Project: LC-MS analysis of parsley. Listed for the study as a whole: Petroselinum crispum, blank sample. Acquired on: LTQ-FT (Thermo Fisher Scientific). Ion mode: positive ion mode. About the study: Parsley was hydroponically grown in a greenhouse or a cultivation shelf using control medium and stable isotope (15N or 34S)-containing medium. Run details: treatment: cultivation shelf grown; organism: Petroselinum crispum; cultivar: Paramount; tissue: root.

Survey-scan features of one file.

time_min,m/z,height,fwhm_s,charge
11.33,646.6745,8.8e4,10,-
11.33,700.6461,8.2e4,12,-
11.33,680.6625,8.0e4,10,-
11.33,770.5897,7.9e4,10,-
11.33,686.6283,7.4e4,10,-
11.33,502.6104,6.5e4,5,-
11.33,510.7413,6.3e4,12,-
11.33,212.8518,6.1e4,10,-
11.33,432.7457,6.1e4,7,-
11.33,890.5100,6.1e4,9,-
11.33,762.6251,5.4e4,10,-
11.33,892.5071,5.3e4,9,-
11.33,600.6690,5.3e4,9,-
11.33,516.7497,5.0e4,10,-
11.33,344.8165,4.7e4,9,-
11.33,648.6729,4.7e4,7,-
11.33,852.5541,4.5e4,10,-
11.33,786.6061,4.4e4,12,-
11.33,936.5577,4.3e4,14,-
11.33,1020.4758,3.7e4,9,-
11.33,426.7798,3.6e4,10,-
11.33,888.5401,3.5e4,12,-
11.33,808.5461,3.3e4,10,-
11.33,1020.5153,3.3e4,23,-
11.33,920.5811,3.2e4,10,-
11.33,652.6821,3.2e4,7,-
11.33,1122.4516,3.0e4,12,-
11.33,920.5428,3.0e4,7,-
11.33,602.7079,2.9e4,12,-
11.36,802.5800,1.2e5,12,-
11.36,502.6198,1.1e5,14,-
11.36,634.6567,1.1e5,12,-
11.36,968.5056,1.1e5,12,-
11.36,970.5028,9.5e4,14,-
11.36,394.9173,8.7e4,18,-
11.36,1052.4662,7.6e4,12,-
11.36,311.0766,6.2e4,11,-
11.36,460.7349,5.9e4,13,-
11.36,806.5490,5.8e4,10,-
11.36,1138.4259,4.2e4,14,-
11.36,938.5520,3.9e4,29,-
11.36,1022.5146,3.9e4,12,-
11.36,846.5880,3.8e4,10,-
11.36,298.8112,3.3e4,9,-
11.36,1104.4770,3.0e4,26,-
11.40,596.7009,1.1e5,12,-
11.40,227.1157,8.1e4,11,-
11.40,227.1146,7.3e4,7,-
11.40,189.1590,6.8e4,19,-
11.40,714.6363,6.2e4,7,-
11.40,646.9217,6.0e4,8,-
11.40,1054.4652,5.9e4,14,-
11.40,963.5345,5.6e4,25,-
11.40,478.9997,5.6e4,8,-
11.40,1136.4261,5.5e4,12,-
11.40,630.6889,5.0e4,25,-
11.40,543.7342,4.6e4,9,-
11.40,804.5764,4.5e4,11,-
11.40,518.3395,4.0e4,36,-
11.40,630.6743,3.8e4,12,-
11.40,848.5804,3.1e4,12,-
11.43,964.5377,1.1e5,7,-
11.43,189.1597,7.5e4,16,-
11.43,395.0381,5.0e4,7,-
11.43,460.7422,4.3e4,34,-
11.43,458.7610,3.0e4,23,-
11.58,395.0584,6.1e4,9,-
11.61,557.1113,5.9e4,11,-
11.61,147.0755,3.5e4,10,-
11.64,614.2971,1.2e5,39,-
11.67,609.5347,3.8e4,30,-
11.71,634.2720,9.9e4,13,-
11.71,480.4924,8.7e4,28,-
11.71,846.0705,8.4e4,32,-
11.71,751.7710,8.2e4,22,-
11.71,502.6365,8.1e4,10,-
11.71,707.3073,7.9e4,21,-
11.71,957.1274,6.8e4,26,-
11.71,519.9620,6.6e4,26,-
11.71,518.7129,5.4e4,28,-
11.71,448.5400,5.3e4,26,-
11.71,840.1458,5.2e4,32,-
11.71,563.2459,4.7e4,8,-
11.71,690.2221,4.2e4,26,-
11.74,1122.3607,1.3e5,30,-
11.74,1165.2165,1.3e5,9,-
11.74,563.8340,1.2e5,28,-
11.74,1116.5280,1.1e5,12,3
11.74,966.1197,1.0e5,26,-
11.74,368.5945,1.0e5,18,-
11.74,518.4640,1.0e5,28,2
11.74,562.0729,1.0e5,32,-
11.74,1165.5494,1.0e5,12,1
11.74,481.1347,1.0e5,26,-
11.74,520.4633,9.9e4,28,-
11.74,425.3027,9.2e4,18,-
11.74,1312.6231,9.1e4,9,-
11.74,460.7424,9.0e4,20,-
11.74,482.1014,8.8e4,26,-
11.74,520.3379,8.4e4,28,-
11.74,839.1657,7.6e4,32,-
11.74,824.3857,7.2e4,9,3
11.74,1118.8724,5.2e4,26,-
11.74,564.1287,5.2e4,20,-
11.74,516.2331,5.1e4,26,-
11.74,677.2960,5.0e4,18,-
11.74,1130.2861,4.9e4,12,-
11.74,750.3288,4.6e4,18,-
11.74,562.5122,4.6e4,34,-
11.74,450.2233,4.3e4,26,-
11.74,522.2253,4.3e4,34,-
11.78,691.1425,1.2e5,14,-
11.78,677.0212,1.2e5,30,-
11.78,520.7144,1.2e5,30,-
11.78,502.6458,1.0e5,14,-
11.78,481.7788,9.4e4,26,-
11.78,516.9747,8.7e4,30,-
11.78,1068.1720,8.7e4,14,3
11.78,394.9368,8.6e4,14,-
11.78,847.0663,8.5e4,28,-
11.78,674.4838,8.3e4,30,-
11.78,519.5868,8.2e4,26,2
11.78,615.7916,8.2e4,28,-
11.78,841.1274,8.0e4,28,-
11.78,1165.8832,7.6e4,12,-
11.78,585.2673,7.5e4,16,-
11.78,1312.8715,7.4e4,12,-
11.78,517.9665,7.3e4,28,-
11.78,731.6868,7.2e4,12,-
11.78,1311.9549,7.2e4,9,-
11.78,959.1038,7.1e4,12,-
11.78,518.3395,6.6e4,28,-
11.78,750.9873,6.2e4,28,-
11.78,959.4371,5.6e4,16,-
11.78,479.8519,5.6e4,34,-
11.78,671.9652,5.6e4,32,-
11.78,293.1405,5.5e4,11,-
11.78,837.2140,5.4e4,30,-
11.78,1129.4036,5.2e4,32,-
11.78,611.6059,4.8e4,26,-
11.78,670.7130,4.8e4,30,-
11.78,516.7270,4.7e4,28,-
11.78,559.4518,4.5e4,30,-
11.78,220.4802,4.3e4,32,-
11.78,565.6056,4.2e4,22,-
11.78,611.9525,4.2e4,28,-
11.78,910.4162,3.8e4,12,-
11.78,293.1372,3.3e4,22,-
11.82,502.6125,1.2e5,21,-
11.82,1352.6488,1.2e5,9,2
11.82,1097.2746,1.1e5,10,-
11.82,483.0721,1.1e5,28,-
11.82,691.0706,1.0e5,16,-
11.82,613.6917,9.2e4,30,-
11.82,921.4390,8.5e4,24,3
11.82,1219.5849,8.5e4,12,-
11.82,1348.9164,8.2e4,26,-
11.82,1239.8374,7.6e4,9,-
11.82,610.5683,7.2e4,30,-
11.82,1353.9934,6.9e4,30,-
11.82,1343.8826,6.9e4,30,-
11.82,518.0909,6.8e4,26,2
11.82,450.5052,6.8e4,30,-
11.82,1279.1075,5.9e4,9,2
11.82,1170.8055,5.8e4,14,-
11.82,368.5848,5.8e4,32,-
11.82,512.7509,5.5e4,12,-
11.82,731.3275,5.5e4,16,-
11.82,480.7063,5.4e4,26,-
11.82,521.0913,5.2e4,30,-
11.82,975.0874,5.0e4,9,-
11.82,829.0339,5.0e4,9,-
11.82,960.9613,4.8e4,30,-
11.82,450.7873,4.7e4,26,-
11.82,1007.7915,4.6e4,14,-
11.82,745.5423,4.5e4,26,-
11.82,448.2608,4.4e4,30,-
11.82,516.8508,3.7e4,32,-
11.82,563.5396,3.7e4,30,-
11.82,1462.7027,3.7e4,10,-
11.82,1008.1248,3.6e4,14,-
11.86,1315.6294,1.2e5,10,3
11.86,1364.9868,1.2e5,9,-
11.86,1218.2494,1.2e5,12,3
11.86,1279.3591,1.1e5,10,2
11.86,1315.8768,1.1e5,9,2
11.86,1133.2921,1.1e5,10,2
11.86,1125.8717,1.1e5,32,-
11.86,1352.8975,1.0e5,10,-
11.86,604.2611,7.8e4,16,-
11.86,1365.3238,7.7e4,10,-
11.86,460.7329,6.3e4,24,-
11.86,1060.7589,6.3e4,9,-
11.86,517.3461,5.7e4,30,-
11.86,517.4701,5.4e4,30,-
11.86,483.7213,5.3e4,34,-
11.86,480.1717,5.3e4,26,-
11.86,520.9657,5.1e4,28,-
11.86,1023.4385,4.9e4,12,3
11.86,449.0066,4.0e4,18,-
